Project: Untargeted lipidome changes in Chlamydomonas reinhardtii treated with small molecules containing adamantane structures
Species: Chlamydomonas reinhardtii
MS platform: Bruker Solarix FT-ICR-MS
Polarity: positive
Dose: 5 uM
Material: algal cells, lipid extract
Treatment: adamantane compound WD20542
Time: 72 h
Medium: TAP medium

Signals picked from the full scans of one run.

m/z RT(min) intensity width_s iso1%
1927.915 27.35 4.2e6 23 -
734.678 27.35 2.9e6 22 -
965.804 27.35 2.2e6 23 -
967.704 27.35 1.9e6 7 -
1048.747 27.38 2.5e6 23 81
1200.856 27.38 2.3e6 13 73
1048.866 27.39 6.8e6 21 82
1640.976 27.39 2.5e6 13 -
1048.657 27.39 2.3e6 20 82
1022.852 27.40 4.1e6 17 70
448.862 27.40 2.4e6 24 -
871.401 27.40 2.2e6 80 -
897.527 27.41 2.6e6 28 -
722.536 27.41 2.2e6 7 48
964.702 27.41 1.9e6 22 -
1927.891 27.43 4.3e6 5 -
1138.915 27.43 2.6e6 21 70
964.763 27.43 2.4e6 9 -
928.556 27.44 2.9e6 13 -
1164.925 27.44 2.4e6 23 95
1049.779 27.44 2.2e6 13 -
748.502 27.44 1.9e6 13 -
448.342 27.45 7.8e6 21 61
448.360 27.45 3.8e6 24 -
448.376 27.45 2.4e6 27 63
964.800 27.46 3.3e6 25 -
1642.987 27.47 4.0e6 20 100
724.663 27.47 2.3e6 7 63
735.405 27.47 2.1e6 6 -
391.343 27.48 4.7e6 11 -
1927.952 27.49 4.1e6 4 -
834.682 27.49 2.7e6 17 85
1936.280 27.50 5.5e6 4 -
1932.107 27.50 5.1e6 4 -
367.293 27.50 4.9e6 23 -
724.701 27.50 4.4e6 12 56
880.673 27.50 2.7e6 13 49
872.818 27.51 3.5e6 6 -
1661.364 27.51 1.9e6 17 110
260.926 27.53 3.4e6 6 -
